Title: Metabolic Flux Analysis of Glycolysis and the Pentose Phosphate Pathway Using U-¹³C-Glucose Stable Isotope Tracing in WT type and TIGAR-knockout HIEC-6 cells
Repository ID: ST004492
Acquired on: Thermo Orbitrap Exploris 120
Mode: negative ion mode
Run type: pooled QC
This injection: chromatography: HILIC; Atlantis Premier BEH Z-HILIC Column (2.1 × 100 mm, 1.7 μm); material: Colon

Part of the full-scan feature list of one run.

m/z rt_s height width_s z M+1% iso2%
178.9837 274 2.2e5 5 - - -
410.9872 274 2.2e5 3 - - -
398.9819 274 1.7e5 3 - - -
345.0154 274 1.7e5 3 - - -
161.9355 274 1.6e5 6 - - -
509.0221 274 1.4e5 3 - - -
155.9469 274 1.4e5 3 - - -
427.0183 274 1.2e5 3 - - -
159.9391 275 5.4e5 8 - - -
200.0540 275 1.6e5 6 - - -
715.0381 275 1.4e5 4 - - -
114.9493 275 3.9e5 21 - - -
203.0284 275 2.8e5 5 - - -
832.0952 275 1.3e5 3 - - -
648.1732 275 1.2e5 4 - - -
93.0206 276 1.1e6 3 - - -
481.0079 276 3.9e5 4 1 16 -
399.0050 276 3.7e5 4 - - -
563.0114 276 3.6e5 4 1 14 -
145.0268 276 3.3e5 3 - - -
160.0376 276 3.1e5 3 - - -
105.0193 276 2.9e5 5 - - -
75.0087 276 2.6e5 7 - - -
96.0203 276 2.5e5 3 - - -
161.0217 276 2.5e5 4 - - -
80.0016 276 2.3e5 4 - - -
133.0268 276 2.0e5 2 - - -
645.0149 276 1.7e5 4 - - -
562.1260 276 4.8e5 4 1 27 -
234.9989 276 3.9e5 4 - - -
644.1294 276 2.5e5 4 - - -
173.0931 276 2.2e5 3 - - -
317.0019 276 1.8e5 4 - - -
925.1914 276 1.4e5 3 - - -
197.1546 276 1.3e5 7 - - -
233.1142 276 1.3e5 2 - - -
176.0441 276 1.3e5 4 - - -
152.9958 277 1.0e6 4 - - -
737.2255 277 9.1e5 3 1 24 -
655.2225 277 9.1e5 3 1 22 -
480.1228 277 6.8e5 4 1 23 -
175.0724 277 5.8e5 3 - - -
209.1546 277 5.1e5 5 1 15 -
319.0911 277 4.5e5 3 - - -
375.1535 277 4.3e5 3 - - -
830.3220 277 4.3e5 2 1 25 -
164.0386 277 3.9e5 4 - - -
819.2287 277 3.9e5 3 1 32 -
912.3246 277 3.7e5 2 - - -
259.0911 277 3.4e5 2 - - -
656.1076 277 3.2e5 3 1 25 -
253.1445 277 2.7e5 5 - - -
293.1758 277 2.6e5 5 1 25 -
574.1051 277 2.6e5 3 - - -
324.0830 277 2.4e5 3 - - -
253.0093 277 2.3e5 4 - - -
292.0724 277 2.3e5 3 - - -
994.3280 277 2.2e5 2 1 37 -
428.1093 277 2.2e5 2 - - -
433.0553 277 2.1e5 3 - - -
244.1666 277 1.8e5 2 - - -
738.1118 277 1.7e5 3 - - -
374.0312 277 1.6e5 3 - - -
178.0720 277 1.6e5 4 - - -
492.0784 277 1.5e5 3 - - -
78.9579 277 1.5e5 4 - - -
295.1024 277 1.4e5 3 - - -
236.1054 277 1.4e5 4 - - -
216.0989 277 1.4e5 3 - - -
852.3029 277 1.4e5 2 - - -
256.2363 277 1.3e5 10 - - -
820.1125 277 1.2e5 2 - - -
171.0063 277 1.1e6 3 - - -
299.0974 277 6.3e5 3 - - -
168.0431 277 4.9e5 3 - - -
78.9591 277 4.3e5 3 - - -
388.1490 277 3.1e5 2 - - -
257.0431 277 3.0e5 3 - - -
677.2040 277 2.3e5 3 - - -
243.0770 277 1.8e5 3 - - -
356.9944 277 1.8e5 4 - - -
595.2014 277 1.8e5 2 - - -
95.0250 277 1.7e5 3 - - -
901.2300 277 1.5e5 3 - - -
256.0955 277 1.4e5 2 - - -
359.0184 277 1.3e5 3 - - -
532.0937 277 1.2e5 3 - - -
113.0356 278 9.7e5 3 - - -
114.0197 278 4.5e5 3 - - -
165.0404 278 3.7e5 6 - - -
288.1201 278 3.3e5 3 - - -
102.0560 278 2.6e5 3 - - -
283.2642 278 2.6e5 82 1 31 -
228.0639 278 2.4e5 2 - - -
197.0220 278 2.3e5 4 - - -
274.9913 278 2.0e5 4 - - -
285.0816 278 1.7e5 2 - - -
784.1496 278 1.5e5 3 - - -
213.0492 278 1.4e5 4 - - -
759.2072 278 1.3e5 3 - - -
216.0237 278 1.3e5 6 - - -
185.0220 278 1.2e5 5 - - -
72.0091 278 7.5e5 2 - - -
291.0633 278 1.9e5 3 - - -
526.0293 278 1.7e5 2 - - -
607.1474 278 1.5e5 3 - - -
525.1441 278 1.3e5 2 - - -
608.0329 278 1.3e5 3 - - -
298.0310 278 1.3e5 2 - - -
281.0867 279 1.1e6 3 1 10 -
201.0492 279 2.8e5 3 - - -
232.0568 279 2.3e5 3 - - -
84.9906 279 3.6e5 2 - - -
135.0424 279 2.9e5 2 - - -
80.0016 279 2.8e5 2 - - -
219.9761 279 2.7e5 5 - - -
144.0315 279 2.3e5 2 - - -
118.0159 279 2.1e5 2 - - -
117.0207 279 1.8e5 2 - - -
92.0128 279 1.4e5 2 - - -
136.0265 279 1.3e5 2 - - -
105.0323 279 1.3e5 4 - - -
247.0336 279 1.3e5 3 - - -
358.0841 279 1.2e5 2 - - -
93.0206 280 9.8e5 2 - - -
145.0268 280 3.9e5 3 - - -
220.9739 280 3.7e5 4 - - -
99.9257 280 3.3e5 18 - - -
96.0203 280 3.1e5 3 - - -
161.0217 280 3.0e5 2 - - -
160.0377 280 2.9e5 2 - - -
146.0346 280 2.6e5 3 - - -
264.9975 280 2.5e5 3 - - -
265.9951 280 2.5e5 3 - - -
144.9441 280 2.4e5 4 - - -
115.9207 280 2.2e5 4 - - -
119.0237 280 2.2e5 3 - - -
133.0268 280 2.1e5 3 - - -
217.0640 280 2.1e5 2 - - -
121.0156 280 1.8e5 2 - - -
440.0875 280 1.5e5 3 - - -
112.0152 280 1.5e5 2 - - -
262.0543 280 1.2e5 3 - - -
253.0415 280 1.2e5 2 - - -
446.1514 280 6.4e5 4 1 18 -
477.0690 280 3.9e5 4 - - -
144.0278 280 3.9e5 5 - - -
559.0721 280 3.1e5 4 - - -
395.0659 280 2.9e5 4 - - -
522.0904 280 2.5e5 3 - - -
604.0940 280 2.4e5 3 - - -
686.0965 280 2.0e5 3 - - -
341.1087 280 1.7e5 5 - - -
313.0628 280 1.6e5 3 - - -
641.0762 280 1.5e5 3 - - -
100.9336 281 3.1e5 4 - - -
268.0415 281 3.0e5 6 - - -
163.9910 281 1.6e5 4 - - -
290.0234 281 1.5e5 5 - - -
533.9870 281 1.2e5 4 1 45 -
161.9939 281 4.3e5 4 - - -
350.0443 281 3.7e5 5 1 15 -
514.0508 281 3.2e5 4 - - -
383.9822 281 1.3e5 5 - - -
239.0397 281 1.3e5 5 - - -
615.9898 281 1.2e5 4 - - -
368.9826 281 1.2e5 4 - - -
432.0476 282 4.3e5 5 - - -
596.0537 282 2.5e5 4 - - -
466.9832 282 1.5e5 6 1 35 -
377.0854 282 1.5e5 5 - - -
678.0567 282 1.4e5 4 - - -
702.0171 282 1.2e5 4 - - -
176.8952 282 3.5e5 4 - - -
266.9088 282 1.5e5 4 - - -
304.9790 282 1.5e5 5 - - -
454.0292 282 1.4e5 4 - - -
273.8829 282 1.4e5 4 - - -
620.0140 282 1.2e5 5 - - -
117.9286 282 9.5e5 3 - - -
195.9058 282 8.9e5 4 1 14 4
272.8831 282 6.9e5 4 - - -
236.9528 282 5.0e5 5 - - -
192.9113 282 3.5e5 4 - - -
196.9033 282 3.3e5 4 - - -
146.9659 282 3.1e5 4 - - -
116.9724 282 2.3e5 3 - - -
574.9928 282 1.7e5 3 - - -
480.9848 282 1.4e5 5 - - -
404.1044 282 1.3e5 4 - - -
465.9852 282 1.3e5 5 - - -
656.9958 283 1.4e5 4 - - -
143.9914 283 1.2e5 3 - - -
278.9813 283 8.8e5 2 - - -
215.0327 283 6.1e5 2 - - -
161.0455 283 6.1e5 3 - - -
217.0296 283 2.4e5 2 - - -
87.0087 283 2.2e5 5 - - -
410.9872 283 2.1e5 4 - - -
87.0553 283 1.5e5 4 - - -
